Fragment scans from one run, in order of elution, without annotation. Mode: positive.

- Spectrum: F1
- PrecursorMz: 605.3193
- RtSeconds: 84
m/z,RA
605.3199,47
590.4247,100
590.3005,2
573.4039,23
546.3975,44
542.4445,4
542.4166,7
529.3762,17
525.4071,3
518.3026,3
496.3396,9
447.2567,4
403.2353,4
400.3405,8
335.2581,2
291.2302,9
247.2052,5
184.0748,3
177.1137,3
165.0946,2
133.0869,2
59.0627,12

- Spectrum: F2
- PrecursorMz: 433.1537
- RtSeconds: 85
m/z,RA
416.2119,35
380.2726,3
380.2375,3
363.3041,2
311.2501,2
311.2118,3
311.2007,3
301.2206,3
301.1407,100
273.1695,4
251.0487,3
195.1214,3
136.0836,10
135.0798,15
133.0676,2
120.0896,21
119.0853,37

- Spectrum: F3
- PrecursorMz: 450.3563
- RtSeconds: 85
m/z,RA
450.3591,47
433.3452,5
433.3225,3
433.2892,5
433.2504,25
433.1692,50
433.1443,15
416.2137,79
415.2286,3
380.3332,5
380.2897,6
380.2532,8
377.1145,3
335.1788,6
311.2631,4
311.2344,2
311.2003,4
301.2120,3
301.1416,100
282.1446,8
281.1325,6
273.1743,4
251.0496,6
245.0051,3
205.0839,2
149.0245,3
147.1206,2
147.0703,5
136.0906,3
136.0826,7
135.0809,11
129.0523,2
120.0873,3
119.0847,6
88.1151,3
59.0629,3

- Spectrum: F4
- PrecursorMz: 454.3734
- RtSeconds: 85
m/z,RA
454.3712,56
450.3578,74
450.2819,6
450.2417,5
450.2076,4
437.3457,35
433.3158,5
433.2720,7
433.2369,18
433.1627,80
416.2144,80
415.3102,3
413.2877,3
380.3089,4
380.2742,6
380.2383,4
380.1576,4
377.1118,4
377.0838,4
349.1636,6
313.2748,7
311.2049,6
301.1407,100
300.1890,3
283.1762,39
282.1444,5
279.1087,5
273.1765,6
239.1437,4
209.1127,3
195.1256,3
177.1118,7
149.0255,3
147.1140,4
133.0864,19
89.0610,7

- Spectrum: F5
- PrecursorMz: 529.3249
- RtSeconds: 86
m/z,RA
529.3278,23
502.3739,100
502.3314,3
502.3010,19
502.2549,4
502.2362,2
485.3450,46
485.2861,11
454.3732,21
454.2892,5
454.1693,31
450.3539,21
437.3479,13
433.2298,8
433.1775,11
433.1505,6
416.2158,18
415.2196,3
388.2957,4
361.2780,10
359.2038,26
335.2553,4
301.1397,18
291.2298,13
283.1789,9
282.1499,4
273.1723,2
271.1558,3
247.2073,4
221.1327,4
209.1178,4
189.1637,8
177.1147,6
165.0903,5
133.0854,3
59.0631,8

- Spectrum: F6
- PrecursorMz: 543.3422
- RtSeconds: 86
m/z,RA
543.3346,39
529.4153,7
529.3758,11
529.3240,37
529.2650,7
529.1898,7
529.1315,6
502.3779,100
502.3143,19
502.2802,6
502.2549,8
485.3449,51
485.2897,13
454.3774,24
454.3027,13
454.1955,7
454.1690,28
450.3560,17
450.2618,5
437.3431,19
433.1674,15
433.1410,6
416.2121,21
415.1966,7
388.2967,17
377.1337,5
361.2716,10
359.2134,21
313.2766,8
301.1419,22
291.2340,6
283.1793,11
219.1833,8
219.1711,6
165.0914,7
59.0632,10

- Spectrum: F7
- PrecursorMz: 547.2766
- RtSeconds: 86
m/z,RA
547.2757,63
545.6710,7
543.4224,15
543.3868,17
543.3384,59
543.2975,7
543.2337,12
530.3763,64
529.3857,13
529.3534,8
529.3203,32
529.2318,13
502.3703,100
502.3104,29
485.3524,68
485.2886,15
454.3745,36
454.2809,7
454.1870,17
454.1561,17
450.3466,10
437.3437,8
433.1752,15
416.2114,22
388.2888,16
359.2017,13
301.1364,21
291.2278,8
247.2047,8
219.1718,33
185.0784,8
184.0736,23
177.1116,14
133.0880,17
119.0859,23
59.0627,32

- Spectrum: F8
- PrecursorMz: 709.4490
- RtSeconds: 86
m/z,RA
709.4491,30
688.5211,100
671.4947,2
644.4946,31
503.3030,21
459.2812,6
177.1117,3
133.0865,3

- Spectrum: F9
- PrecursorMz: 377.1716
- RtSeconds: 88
m/z,RA
377.1694,100
366.3326,3
366.3156,15
366.2906,5
366.2646,36
366.2024,8
360.2697,6
355.3033,4
355.2786,11
355.2402,6
355.2126,6
355.1837,15
355.1072,4
349.2932,31
349.2114,4
337.3189,5
337.2990,3
337.2263,14
337.1815,6
297.0682,5
292.9797,9
279.1620,9
279.0987,9
274.9736,11
273.1752,5
209.0810,4
195.1201,19
191.0650,5
163.0375,3
159.1272,5
159.1142,13
149.0230,41
133.0874,5
133.0727,3
133.0631,4
59.0634,5

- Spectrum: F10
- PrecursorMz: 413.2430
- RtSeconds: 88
m/z,RA
410.3795,19
410.3424,35
410.3096,10
410.2809,26
410.2546,17
410.2356,11
393.3589,8
393.3209,74
377.3016,7
377.2542,11
377.2243,7
377.1704,100
377.1245,7
366.3138,22
366.2773,18
366.2016,20
355.2546,22
355.1104,6
349.2970,18
305.2427,8
304.1881,17
297.0712,12
292.9795,8
279.1508,7
279.1265,7
279.0867,8
273.1783,19
243.2321,8
239.1492,31
195.1225,11
177.1132,9
159.1183,12
133.0869,15
133.0639,11
119.0835,13
59.0626,52

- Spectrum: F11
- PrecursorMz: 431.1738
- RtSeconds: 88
m/z,RA
431.1706,100
413.3401,6
413.3177,6
413.2667,43
413.2035,4
413.1801,7
410.3427,16
410.3277,5
410.3036,8
410.2563,7
396.2772,5
393.3222,26
377.3312,5
377.2952,6
377.2677,7
377.1692,54
375.1043,9
368.1957,4
366.3134,6
366.2635,10
355.3187,4
349.2914,15
337.2141,5
337.1556,7
319.0391,5
309.1906,4
292.9943,5
273.1781,7
271.2109,6
243.0179,5
239.1492,12
223.0533,10
159.1220,4
159.0792,5
147.1166,6
133.0665,4

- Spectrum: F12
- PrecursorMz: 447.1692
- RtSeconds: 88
m/z,RA
447.1673,74
431.3651,6
431.3389,4
431.2926,5
431.2653,9
431.1771,100
413.3155,5
413.2696,21
413.1673,4
410.3618,6
410.3410,4
410.3063,4
410.2643,5
393.3174,19
391.1150,9
387.2419,4
377.2664,8
377.1717,29
375.1185,7
375.1018,6
366.2742,4
349.2881,4
345.1906,10
335.1772,11
327.1954,8
319.0485,5
305.2087,4
303.1826,14
285.1724,10
271.2139,6
259.0111,5
243.0172,5
223.0522,13
215.1414,4
147.1153,4
59.0627,4

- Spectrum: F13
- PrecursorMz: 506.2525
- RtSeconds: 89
m/z,RA
506.2476,18
489.2283,53
447.3452,5
447.3072,11
447.1700,100
431.3190,6
431.2752,5
431.2490,6
431.1734,62
413.3697,5
413.2651,8
410.3521,7
410.2769,4
410.2518,4
393.3278,9
391.1130,4
387.2088,4
377.1689,19
375.1112,9
369.1690,8
355.2163,5
345.2036,10
335.1761,8
305.2149,7
303.1847,25
293.1063,5
285.1735,23
259.0151,6
249.1114,13
239.1477,4
223.0520,6
203.1173,4
147.1144,5
119.0489,8
105.0692,15
59.0648,4

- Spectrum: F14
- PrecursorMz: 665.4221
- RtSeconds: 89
m/z,RA
665.4260,40
600.4706,100
583.4449,4
547.2673,5
415.2549,33
177.1110,4
133.0861,4

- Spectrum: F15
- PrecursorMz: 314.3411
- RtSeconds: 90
m/z,RA
314.3419,100
299.2613,1
297.2749,2
297.2422,13
279.2371,4
273.1797,8
253.1994,1
251.2414,1
233.2355,1
223.2030,1
206.0928,1
205.0838,8
189.1289,6
183.1804,1
159.1141,1
151.0767,1
150.0303,4
149.0236,42
135.1155,1
133.0632,3
121.1037,2
119.0834,2
92.0589,2
91.0556,3
90.0906,1
83.0894,1
72.0827,2
59.0617,1
57.0742,2

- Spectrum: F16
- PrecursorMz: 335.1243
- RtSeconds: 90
m/z,RA
335.1252,36
317.2348,2
317.2139,5
317.1839,3
317.1147,55
314.3409,100
300.2673,6
297.2437,13
292.9930,4
279.2256,7
274.9783,4
273.1813,6
251.2289,3
205.0904,3
149.0237,8

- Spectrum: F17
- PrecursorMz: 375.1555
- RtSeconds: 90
m/z,RA
375.1538,35
335.2451,4
335.2256,3
335.1998,5
335.1731,5
335.1279,73
326.2533,3
317.2161,2
317.1189,56
314.3430,100
314.2684,8
313.2574,2
313.1452,9
297.2614,3
297.2399,11
292.9969,2
282.2522,2
273.1803,6
225.0875,13
205.0872,4
191.0664,4
189.1247,4
173.0570,32
157.1020,33
149.0229,6
142.0784,19
141.0716,3
133.0662,2
129.0736,3
59.0631,4

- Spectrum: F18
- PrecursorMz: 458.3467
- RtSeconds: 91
m/z,RA
458.3510,25
441.3174,21
437.3269,4
437.2896,5
437.1934,100
403.3970,4
403.3138,2
403.2218,2
403.1784,2
395.1378,3
375.2461,2
375.1476,3
335.2608,2
335.1284,6
317.1145,4
315.1786,12
314.3445,10
291.2339,2
259.1582,2
209.1187,3
165.0922,3
133.0864,5
121.0662,4
119.0865,2

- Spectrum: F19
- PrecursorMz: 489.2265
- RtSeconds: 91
m/z,RA
458.3536,36
441.3200,33
437.3275,3
437.2520,3
437.1951,100
435.7922,2
403.3060,2
403.2261,4
395.1418,4
375.2762,3
375.1638,4
335.1220,5
317.1140,4
315.1805,30
314.3444,9
303.1214,3
297.2389,3
291.2348,4
271.1547,2
247.2060,4
209.1199,5
165.0898,5
133.0853,2
120.0895,2
119.0849,2
59.0638,4

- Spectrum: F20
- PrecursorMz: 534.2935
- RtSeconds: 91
m/z,RA
534.2914,57
522.3557,100
505.1696,2
504.3453,4
489.3123,3
489.2290,3
475.2233,6
458.3438,7
441.3235,7
437.1945,14
315.1811,4
184.0739,74
104.1081,2

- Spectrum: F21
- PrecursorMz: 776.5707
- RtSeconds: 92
m/z,RA
776.5720,37
732.5483,100
715.5160,2
579.3782,5
547.3287,20
534.2966,6
522.3545,8
301.1405,6
177.1121,4
133.0865,4

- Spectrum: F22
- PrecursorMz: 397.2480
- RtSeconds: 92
m/z,RA
397.2531,12
391.3176,3
391.2853,7
391.1816,5
391.1300,8
358.3674,100
358.2580,3
341.2708,2
341.0943,7
323.2736,3
291.2354,3
270.3182,3
167.0345,6
149.0237,29
133.0652,3
119.0881,2
59.0632,22

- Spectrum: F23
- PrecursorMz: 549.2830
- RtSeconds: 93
m/z,RA
549.2787,6
518.3192,100
512.4156,54
496.3381,10
495.3900,6
459.2468,47
381.2998,4
327.2032,18
313.2742,3
159.0649,2
146.9816,3

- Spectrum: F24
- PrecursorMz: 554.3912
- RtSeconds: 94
m/z,RA
554.3851,4
549.3138,2
549.2709,5
518.3182,100
512.4137,50
496.3391,33
495.3813,6
478.3369,3
459.2489,35
415.2093,2
381.3028,3
327.2023,13
313.2763,5
184.0724,5

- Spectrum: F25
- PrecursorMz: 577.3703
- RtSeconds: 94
m/z,RA
577.3693,99
561.3992,72
561.3083,7
556.4423,100
539.4165,6
518.3177,2
371.2283,28
283.2236,2

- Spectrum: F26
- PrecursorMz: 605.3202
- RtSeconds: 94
m/z,RA
605.3231,16
577.3720,100
561.4000,37
561.2950,3
556.4421,52
539.4182,3
371.2278,12
59.0638,2

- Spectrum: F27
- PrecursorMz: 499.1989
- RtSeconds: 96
m/z,RA
499.1973,48
477.3630,2
477.3174,2
477.2174,21
457.1476,7
435.1690,34
426.3581,100
409.2786,3
379.1076,6
367.2822,3
367.1956,6
346.2762,6
250.9855,3
229.0031,24
183.0409,10
165.0299,7

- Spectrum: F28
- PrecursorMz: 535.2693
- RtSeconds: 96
m/z,RA
533.3425,100
499.3480,8
499.1968,23
477.2140,6
476.2287,2
457.1640,2
457.1433,4
435.1693,10
426.3553,20
229.0070,3
59.0632,18

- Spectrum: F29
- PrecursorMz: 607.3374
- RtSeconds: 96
m/z,RA
607.3330,13
535.4189,5
535.3981,4
535.3400,20
535.2739,71
533.3393,100
525.1897,3
499.3518,7
499.2009,19
477.2084,6
476.2221,3
457.1547,4
435.1681,8
426.3551,16
367.1977,2
59.0631,6

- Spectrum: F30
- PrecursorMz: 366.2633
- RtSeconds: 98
m/z,RA
366.2643,9
297.2404,3
287.1439,3
280.2687,3
280.1581,2
206.0929,3
150.0279,12
149.0220,13
88.1131,100

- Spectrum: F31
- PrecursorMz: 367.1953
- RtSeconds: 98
m/z,RA
367.1949,100
349.2880,2
349.2484,1
335.2880,1
331.2137,1
307.2672,1
297.2372,4
297.1846,1
287.1515,1
287.0894,4
285.1713,1
285.1308,1
280.2711,1
279.2280,1
279.1542,1
279.0948,3
277.1147,1
270.2523,1
241.1243,1
237.0864,1
227.0580,1
206.0857,1
205.0913,1
199.1237,1
195.1120,1
175.1285,1
169.0504,1
165.0597,1
150.0262,6
149.0225,7
133.0671,1
119.0200,1
89.1160,6
88.1130,19
59.0622,1
56.9675,1

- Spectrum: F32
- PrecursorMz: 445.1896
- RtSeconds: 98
m/z,RA
445.1884,36
389.3161,2
389.2643,3
389.2445,4
389.1844,18
389.1610,3
389.1303,11
367.2624,6
367.1942,100
366.2774,4
335.1795,2
333.0644,3
279.1137,2
271.1994,3
223.0495,6
215.1446,2
59.0633,4

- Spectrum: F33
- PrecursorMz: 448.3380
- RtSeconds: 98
m/z,RA
448.3331,20
445.3708,15
445.2926,100
445.1888,61
445.1228,5
431.2186,4
431.2022,5
428.1148,2
425.2385,6
413.3181,3
389.2597,16
389.1857,21
389.1596,4
389.1252,24
371.2190,3
367.2843,3
367.2583,5
367.1984,87
366.2688,5
366.2495,3
335.1828,2
333.0849,3
333.0622,6
326.2454,3
322.3111,3
297.1328,2
279.1080,5
271.2122,6
257.0332,4
241.0622,6
223.0519,14
215.1362,2
147.1155,2
133.0889,4
89.0593,3

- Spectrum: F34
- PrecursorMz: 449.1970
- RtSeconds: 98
m/z,RA
449.2006,97
445.3735,24
445.2937,89
445.2411,6
445.1886,84
445.0910,6
432.2057,4
431.2110,25
410.3307,2
390.2745,3
389.2846,9
389.2625,12
389.2328,8
389.1809,27
389.1393,18
389.1163,9
372.3180,3
371.2285,5
367.2717,5
367.2538,3
367.2386,3
367.1971,100
366.2572,5
366.2363,3
335.1854,5
333.0682,10
317.2241,4
297.1279,6
279.1106,3
241.0643,7
225.0517,7
223.0501,14
215.1478,5
147.1193,4
133.0859,5
59.0641,11

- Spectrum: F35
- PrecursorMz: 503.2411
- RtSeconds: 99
m/z,RA
503.2435,9
468.3897,100
454.2981,3
451.3631,22
449.1946,2
283.1753,68
239.1484,3
195.1230,2
177.1125,7
133.0861,6
59.0630,5

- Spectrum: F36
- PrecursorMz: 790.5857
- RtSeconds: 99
m/z,RA
790.5875,100
773.5657,2
600.4680,69
591.3581,12
583.4397,4
503.2378,2
468.3861,10
451.3680,2
415.2532,17
283.1748,3
221.1376,2
177.1106,4
133.0859,6

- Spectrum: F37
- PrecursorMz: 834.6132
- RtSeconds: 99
m/z,RA
834.6132,89
790.5905,100
635.3865,8
600.4680,37
591.3575,16
583.4453,3
468.3931,3
415.2549,7
177.1134,3
133.0860,4

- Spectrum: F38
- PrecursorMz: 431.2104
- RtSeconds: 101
m/z,RA
431.2113,33
424.3646,79
407.3350,53
407.2754,3
407.2499,3
402.3591,5
314.3449,7
283.2653,3
239.1501,100
225.0671,2
225.0404,2
195.1238,4
177.1107,7
161.0985,2
151.0971,2
140.9868,2
133.0864,7

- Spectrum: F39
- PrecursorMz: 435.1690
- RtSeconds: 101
m/z,RA
435.1685,44
431.3221,13
431.2436,15
431.2092,63
431.1703,4
424.3622,100
424.2240,2
407.3370,52
407.2537,7
402.3705,3
402.3293,2
379.1228,5
373.2139,4
371.1757,6
314.3385,9
283.2625,2
239.1473,97
229.0038,26
225.0656,3
225.0481,6
183.0420,15
177.1121,5
165.0297,9
161.0945,4
159.0195,3
147.0195,2
117.0103,2

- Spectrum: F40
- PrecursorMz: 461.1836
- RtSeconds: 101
m/z,RA
461.1897,58
435.3602,10
435.3261,4
435.2962,9
435.1721,72
433.1539,20
431.3391,8
431.3242,17
431.2801,4
431.2157,75
424.3642,100
424.2778,7
407.3370,65
407.2502,3
405.1177,13
402.3729,10
402.3531,4
379.1103,7
377.1010,4
375.1812,6
373.2183,6
321.0295,8
314.3496,11
279.1120,6
271.2127,4
239.1487,70
229.0038,42
225.0572,5
223.0527,11
215.1409,4
195.1239,8
183.0418,30
165.0323,16
159.0232,4
147.1175,4
59.0627,5

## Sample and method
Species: Mus musculus
Method: QTOF positive mode
Material: retinal tissue
Time: 1 year old
Sex: male
Data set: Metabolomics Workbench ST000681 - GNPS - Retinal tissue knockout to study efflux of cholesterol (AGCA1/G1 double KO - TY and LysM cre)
